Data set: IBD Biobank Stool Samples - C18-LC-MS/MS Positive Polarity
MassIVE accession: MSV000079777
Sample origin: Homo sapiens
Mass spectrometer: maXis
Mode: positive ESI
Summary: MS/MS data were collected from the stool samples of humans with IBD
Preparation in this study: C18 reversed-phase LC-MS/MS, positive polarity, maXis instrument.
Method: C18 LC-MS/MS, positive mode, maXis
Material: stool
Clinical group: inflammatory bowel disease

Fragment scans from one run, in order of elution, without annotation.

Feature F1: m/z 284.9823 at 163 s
108.0299:999 155.9899:797 92.0369:155 129.9988:152 109.0321:55 156.9922:47

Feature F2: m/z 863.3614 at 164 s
863.3613:999 155.9906:24 177.0870:20 133.0658:17 263.1009:17 309.1362:15 303.1374:14 317.0996:14 284.9813:13 136.0565:13 484.2002:13 859.4362:13 201.0958:13 454.2400:12 239.1127:12 134.0692:11 229.1210:11 520.1708:11 577.0442:11 365.1681:11 450.0992:11 204.0570:11 260.0663:11 503.9866:11 182.0581:10 607.2296:10 250.7720:10 432.1081:10 394.1115:10 749.6866:10 736.2185:9 216.1120:9 235.1132:9 258.0872:9 273.0752:9 861.0154:9

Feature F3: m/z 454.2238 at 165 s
449.1996:999 133.0766:910 437.2038:858 393.1790:803 229.1362:771 305.1333:724 405.1785:719 438.2029:527 261.1096:500 110.0651:418 349.1569:404 450.2029:402 101.0520:370 317.1335:363 180.0884:351 173.0655:288 177.0986:280 136.0659:273 120.0699:266 406.1828:261 331.1518:257 129.0895:245 412.1597:245 160.0375:232 350.1613:230 245.1451:227 189.0327:225 185.1193:215 131.0569:210 210.0963:201 99.0373:200 277.0757:198 215.1245:193 130.0546:191 313.1154:191

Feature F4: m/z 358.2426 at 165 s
199.1650:999 245.1711:201 150.0253:139 227.1573:128 200.1643:112 204.0826:112 132.0929:99 225.0872:96 119.0404:92 144.0676:88 181.0928:82 209.0864:82 125.0662:76 192.0901:70 214.0381:69 133.0569:69 222.0956:69 356.1643:65 177.0777:63 212.0892:62 246.1731:62 133.0910:61 151.0264:60 178.0717:60 207.1071:59 134.0594:57 267.0860:57 270.1577:57 137.0772:57 151.0805:57 252.0925:56 252.1484:56 234.1120:53 285.0862:52 159.0802:51 164.0698:50

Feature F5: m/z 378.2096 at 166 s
120.0719:999 185.1505:296 219.1316:218 217.1204:142 172.1023:142 121.0748:119 166.0728:77 247.1288:58 263.1169:57 279.1484:48 104.0441:46 180.0869:46 229.1372:45 176.0902:45 376.2052:44 213.1447:40 169.1188:40

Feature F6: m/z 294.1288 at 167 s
170.0784:999 184.0927:675 294.1288:248 212.0836:200 171.0812:164 185.0950:89 182.0760:79 169.0710:79 171.0499:51 168.0630:45

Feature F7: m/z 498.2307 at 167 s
133.0720:999 481.2107:719 393.1662:632 349.1450:573 177.0928:453 437.1879:448 261.1020:408 229.1302:374 449.1881:334 493.2085:326 305.1230:309 144.0606:236 173.1101:208 129.0898:197 361.1468:191 136.0628:188 221.1132:185 375.1563:184 180.0795:178 145.0722:164 297.1423:160 405.1630:157 143.1034:147 317.1235:146 306.1263:142 450.1924:134 482.2131:133 166.0690:128 494.2123:127 230.1317:125 270.1512:124 284.9846:120 438.1894:119

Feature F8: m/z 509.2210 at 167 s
509.2199:999 133.0714:248 506.7160:167 430.2830:157 177.0917:120 229.1304:96 506.2124:91 349.1464:90 393.1681:85 145.0697:82 136.0604:79 481.2111:78 180.0845:72 286.0410:70 437.1903:69 120.0676:65 431.2892:63 507.2122:61 215.1160:53 449.1830:50 412.2774:48 261.1010:47 234.0854:45 217.0815:41 493.2107:40 173.0565:37 183.1276:36 405.1681:34 101.0502:34 181.0847:33 297.1267:33 305.1256:33 183.0950:33 211.1200:33 328.0828:32 350.1526:32

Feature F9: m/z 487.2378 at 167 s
133.0720:999 177.0928:504 437.1875:316 435.1729:311 287.1081:301 427.0934:296 180.0820:292 243.1111:270 233.0460:250 215.1172:247 349.1454:244 101.0447:236 479.1982:204 145.0720:202 120.0684:201 110.0569:192 239.1267:192 481.2103:183 159.0752:178 393.1705:176 245.1575:172 261.1024:170 347.1258:164 428.1009:162 482.2110:161 146.0763:156 129.0902:155 485.2523:152 132.0705:150 111.0623:149 157.1129:149 200.1065:144 122.0507:140 210.0906:139 195.0866:136 189.0215:134

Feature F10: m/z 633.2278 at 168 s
633.2221:999 133.0613:207 630.7149:124 630.2157:113 177.0797:103 631.2170:98 261.0827:58 349.1194:56 437.1535:50 481.1738:47 287.0959:43 393.1371:42 155.0419:41 243.0766:37 305.1000:37 111.0238:36 137.0341:34 438.1543:32 199.0600:31 631.7166:30 217.0637:29 175.0630:29 239.1042:28 525.1933:27 482.1752:22 134.0641:20 195.0871:20 375.1320:19 394.1383:19 157.0562:18 113.0388:18 569.2090:17 99.0251:17 327.1419:17 331.1138:17 173.0476:16

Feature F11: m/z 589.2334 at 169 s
133.0610:999 187.1091:745 177.0789:562 215.1004:429 137.0353:297 111.0244:261 586.6933:237 229.1108:226 243.0847:218 586.2008:197 155.0416:194 344.1142:192 587.1974:189 109.0443:171 553.2076:166 151.0691:155 213.1237:152 553.7076:148 173.0499:139 197.0923:138 195.0893:133 120.0577:132 261.0813:128 201.0900:124 587.7200:124 239.1080:123 331.1111:123 180.0672:122 166.0551:117 227.1353:116 175.0632:113 305.1011:113 437.1549:112 287.0948:108 343.0940:105 242.0997:104

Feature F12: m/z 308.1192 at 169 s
235.0801:999 308.1193:806 236.0863:761 263.0688:511 166.0554:241 126.0676:178 237.0903:175 264.0722:120 138.0656:75 291.1167:69 221.0690:67 181.0735:46 167.0586:46

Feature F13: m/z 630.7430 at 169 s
133.0609:999 177.0792:326 481.1724:321 393.1379:218 111.0242:212 437.1553:210 217.0640:193 155.0410:176 331.1126:169 261.0831:168 349.1184:151 305.1003:146 199.0599:146 525.1907:140 287.0964:138 283.1222:137 243.0755:128 137.0352:106 239.1047:105 131.0465:104 419.1496:100 195.0859:99 173.0479:87 327.1444:87 144.0516:85 134.0663:77 229.1112:77 463.1683:76 113.0371:72 555.1886:70 139.0501:69 180.0695:69 99.0259:68 109.0070:66 438.1623:66 95.0328:65

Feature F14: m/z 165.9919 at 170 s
165.9907:999 136.9940:682 134.0250:517 133.0165:154 137.9994:115 137.9765:85 105.0257:62 138.9861:58 137.0547:52 108.0267:51 135.0285:50 106.0357:47 124.9700:42 112.9899:41 109.9857:39 147.9842:38 110.9945:38 94.0336:37 106.0102:34 120.0607:30

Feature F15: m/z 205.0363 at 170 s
165.9910:999 136.0524:857 106.0467:687 107.0542:624 108.0617:359 122.0388:206 136.9937:189 134.0238:130 137.0558:119 166.9928:94 138.0000:89 94.0490:77 185.0320:57 109.0641:52 205.0361:48 110.9943:46

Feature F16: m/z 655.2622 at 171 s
133.0628:999 177.0809:395 111.0238:274 155.0429:199 652.7313:195 652.2331:157 653.2323:154 195.0910:149 243.0762:148 283.1247:141 221.0999:136 287.0993:129 437.1628:121 157.0574:121 137.0378:119 131.0466:116 331.1163:113 199.0620:100 349.1219:97 393.1411:94 305.1066:92 175.0647:92 239.1076:90 134.0670:90 525.1984:88 99.0263:83 481.1746:79 375.1340:78 261.0862:75 215.0989:71 113.0385:66 125.0379:65 327.1429:65 159.0635:64 233.0287:62 269.0921:59

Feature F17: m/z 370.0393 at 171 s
236.0073:999 135.0392:692 370.0392:245 337.0625:222 136.0594:183 205.0458:122 204.0387:85 237.0098:75 106.0522:56

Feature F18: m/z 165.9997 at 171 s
165.9990:999 137.0008:540 134.0301:431 138.0052:149 108.0281:132 133.0207:103 136.0611:91 106.0181:71 95.0065:61 51.9626:59 152.0426:58 149.0915:57 138.9984:55 110.9979:54 135.0469:53 96.0556:51 100.9674:49 108.0684:49 147.9892:49 164.0520:49 124.8439:48 140.9611:48 107.0562:48 109.0272:48 142.8458:48 120.9843:47 122.0319:47 98.9425:45 107.0226:44 90.0851:43 125.0394:43 118.0412:42 136.9662:42 67.0616:41 134.0602:41 135.0262:41

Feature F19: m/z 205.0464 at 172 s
165.9999:999 136.0596:748 107.0601:567 106.0529:522 108.0671:259 122.0449:215 137.0002:215 167.0020:121 134.0314:101 138.0075:99 190.0235:93 137.0613:85 184.0345:64 205.0486:63 133.0266:56 167.9966:56 108.0308:54 164.9932:47

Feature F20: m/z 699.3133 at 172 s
133.0698:999 177.0910:553 696.2834:235 696.7874:211 155.0519:193 287.1161:175 111.0307:148 437.1820:146 137.0422:128 199.0731:126 697.2883:114 393.1621:112 481.2035:112 525.2239:107 331.1350:106 349.1406:105 175.0749:99 195.0993:94 239.1206:89 361.1303:88 419.1772:85 134.0728:84 283.1406:81 327.1597:79 569.2441:79 243.0941:77 305.1214:74 375.1547:67 697.7911:61 201.0873:58 221.1131:57 166.0677:57 415.2015:55 438.1877:54 178.0937:53 113.0464:53

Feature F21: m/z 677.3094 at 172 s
133.0699:999 182.0595:329 155.0518:293 177.0898:276 137.0429:198 287.1135:197 437.1822:187 674.2693:181 243.0935:175 199.0714:173 239.1191:151 113.0457:146 324.1335:146 675.2786:146 111.0294:135 175.0755:135 221.1124:134 164.0524:131 674.7770:128 217.0786:123 195.0977:118 481.2016:117 305.1160:115 229.1265:114 283.1407:106 393.1576:104 675.7682:102 151.0765:99 349.1411:99 371.1828:92 131.0540:90 331.1383:88 95.0366:86 134.0734:85 463.1895:85 245.0515:76

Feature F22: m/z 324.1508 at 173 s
252.1097:999 324.1508:869 251.1024:847 279.0948:546 253.1119:182 280.0971:91 237.0859:76

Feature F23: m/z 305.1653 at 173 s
180.0902:999 138.0819:319 166.0747:221 108.0736:206 245.1479:200 120.0720:197 124.0666:162 181.0925:154 121.0804:140 162.0801:125 167.0811:87 168.0897:78 217.1544:46 106.0585:45 231.1082:44

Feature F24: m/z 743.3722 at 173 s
133.0777:999 177.0998:499 740.3420:240 437.2057:204 741.3437:189 481.2330:188 740.8499:167 243.1054:135 199.0818:125 305.1356:124 155.0605:121 525.2553:112 113.0514:109 283.1563:103 375.1760:100 221.1235:98 111.0364:96 331.1531:94 393.1848:90 569.2787:88 175.0873:87 371.2057:87 195.1093:87 261.1114:82 182.0695:81 526.2555:80 137.0508:79 327.1830:75 287.1299:71 178.1019:71 239.1336:70 201.0990:69 95.0422:68 134.0829:67 570.2816:63 131.0603:59

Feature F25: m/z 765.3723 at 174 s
765.3660:999 133.0766:401 177.0994:162 525.2527:82 155.0595:80 762.8596:77 569.2774:62 762.3545:60 111.0358:58 481.2301:50 175.0842:49 221.1233:49 763.3651:44 437.2046:42 393.1833:41 239.1316:40 331.1505:39 305.1372:37 349.1600:37 131.0603:34 287.1292:34 134.0804:33 217.0889:33 613.3002:33 375.1757:32 243.1061:31 137.0501:29 178.1040:25 265.1472:25 419.1956:25 482.2315:24 507.2477:24 570.2797:23 199.0813:23 113.0512:22 526.2571:21

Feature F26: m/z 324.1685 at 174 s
324.1679:999 252.1232:952 251.1160:826 279.1100:420 253.1254:150 280.1126:69 237.0990:65

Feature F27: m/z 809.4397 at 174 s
809.4343:999 133.0843:314 177.1102:169 525.2814:94 437.2287:86 806.4258:83 806.9266:79 569.3066:78 481.2553:68 807.4273:51 221.1358:43 393.2064:42 349.1788:41 175.0941:36 613.3338:36 137.0572:34 331.1688:34 305.1539:31 113.0591:29 155.0681:29 287.1461:28 239.1440:28 526.2832:27 134.0884:26 178.1137:26 111.0437:23 482.2593:22 614.3367:22 195.1195:22 375.1949:21 807.9241:19 371.2197:19 459.2771:19 243.1190:19 419.2225:18 261.1277:18

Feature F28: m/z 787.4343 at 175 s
133.0843:999 177.1094:544 784.4102:287 525.2806:250 569.3081:249 393.2054:244 131.0676:205 785.4192:168 221.1356:164 287.1446:157 245.1825:153 134.0882:149 613.3336:146 155.0680:145 349.1782:142 481.2557:142 180.0998:142 784.9119:141 188.1008:128 157.0863:127 375.1936:121 283.1704:116 239.1458:115 331.1676:112 110.0686:110 419.2176:106 570.3043:104 437.2328:95 415.2522:92 175.0938:90 132.0972:89 507.2662:87 265.1605:85 261.1233:85 461.1735:85 111.0432:83

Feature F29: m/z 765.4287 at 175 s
133.0837:999 177.1099:640 481.2547:311 349.1786:230 437.2326:228 762.4028:214 305.1543:174 393.2045:170 287.1421:168 525.2795:167 569.3185:161 283.1692:152 763.3984:150 239.1493:127 269.1359:127 221.1342:122 327.1986:121 131.0687:120 762.9042:120 331.1705:116 195.1197:108 243.1190:105 175.0958:104 137.0594:102 229.1503:99 199.0926:97 375.2009:94 695.9429:93 294.1171:91 371.2215:90 272.1057:88 456.2600:88 134.0854:86 557.2314:86 763.8960:86 178.1133:85

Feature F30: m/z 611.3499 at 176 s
468.2545:999 593.3395:547 344.1764:437 469.2568:342 133.0870:246 594.3427:235 343.1689:190 301.1582:189 611.3450:181 345.1793:169 481.2649:107 180.1040:99 177.1143:98 201.1258:88 194.0820:79 525.2949:72 470.2624:70 437.2426:69 466.2377:68 609.3311:62 331.1690:62 393.2115:62 484.2499:61 569.3168:61 595.3456:58 329.1548:57 173.1307:56 486.2643:55 221.1160:51 289.1603:46 155.0695:46 166.0932:42

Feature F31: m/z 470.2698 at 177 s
345.1842:999 199.1820:634 470.2693:566 227.1774:333 346.1864:237 245.1882:170 166.0876:128 200.1856:107 180.1032:90 468.3093:83 285.1624:82 169.1342:80 197.1305:77 344.1768:72 187.1114:62 126.0929:58 110.0729:56 228.1799:43 162.1046:43 303.1767:43

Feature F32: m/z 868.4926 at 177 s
868.4935:999 133.0833:21 177.1098:12 569.3052:11 131.0677:11 155.0642:11 221.1355:10 246.1228:9 247.1409:9 419.2327:9 144.0730:9 265.1629:8 551.3096:8 481.2641:8 178.1083:8 525.2756:8 215.1374:7 613.3309:7 134.0884:7 529.2737:7 542.4190:7 331.1651:7 788.4150:7 657.3472:6 717.0383:6 710.3738:6 301.1552:6 831.9551:6 180.1021:6 167.0647:6 284.1410:5 641.3661:5 325.1114:5 615.8128:5 845.4112:5 305.1456:5

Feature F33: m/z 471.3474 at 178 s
199.1776:999 345.1766:885 227.1720:434 245.1823:273 468.3012:145 346.1799:142 200.1802:128 180.0999:120 110.0696:119 187.1060:97 166.0852:95 133.0850:85 156.0744:69 285.1566:69 469.3058:68 423.2943:66 197.1263:59 126.0894:57 344.1677:53 167.0895:40

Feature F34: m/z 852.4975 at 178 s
852.5004:999 850.4821:11

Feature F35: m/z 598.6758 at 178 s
133.0840:999 343.1585:594 177.1103:413 180.0976:353 303.1654:307 569.3071:298 239.1433:280 129.0984:279 481.2565:253 227.1747:250 137.0585:235 346.1575:229 344.1590:225 437.2337:225 471.2461:223 489.2470:220 525.2805:211 596.2932:211 187.1077:202 393.1941:197 129.0540:196 596.3547:196 595.3253:188 119.0451:185 175.0984:182 420.6660:181 150.0911:178 224.0943:178 261.1606:178 482.2688:173 181.1013:170 113.0606:169 201.1065:167 297.1580:166 439.2453:166 136.0711:164

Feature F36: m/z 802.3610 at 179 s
529.2580:999 284.1295:560 412.1830:443 530.2609:339 256.1356:321 246.1352:276 274.1091:237 229.1106:166 228.1265:156 371.1584:105 285.1323:98 315.1334:96 413.1856:94 802.3604:88 125.0664:87 432.2080:79 159.0858:70 301.1560:65 257.1380:58 531.2637:58 512.2307:54 275.1122:50 187.0797:49 415.1825:41 685.2839:41

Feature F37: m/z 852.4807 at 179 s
852.4812:999 133.0818:14 177.1040:12 850.4640:9

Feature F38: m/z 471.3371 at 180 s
199.1731:999 227.1671:509 245.1771:391 345.1690:202 469.2916:142 200.1782:126 228.1698:93 468.2900:88 246.1781:78 156.0693:75 110.0692:74 180.0963:74 133.0769:68 126.0894:67 422.2822:59 346.1689:55 168.0985:49 157.0746:43 146.0881:42 195.0972:41

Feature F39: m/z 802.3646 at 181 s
529.2605:999 284.1304:497 412.1852:475 256.1361:306 274.1097:293 246.1362:293 530.2628:242 228.1271:203 229.1108:166 371.1610:124 159.0870:115 413.1851:107 802.3636:102 432.2136:96 315.1359:90 285.1336:90 177.1070:79 133.0813:72 125.0676:71 301.1576:62 187.0814:59 557.2306:56 531.2681:56 512.2351:55 298.1105:49 685.2869:47 247.1397:43 183.1059:42 283.1308:41 398.1607:41

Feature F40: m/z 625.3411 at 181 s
622.0112:999 468.2354:499 593.3149:342 623.0140:313 344.1625:185 469.2376:152 539.9914:107 594.3189:107 343.1534:102 470.2451:77 301.1457:66 345.1649:63 477.9763:53 595.3220:51 540.9940:50 557.9988:50 393.9598:45
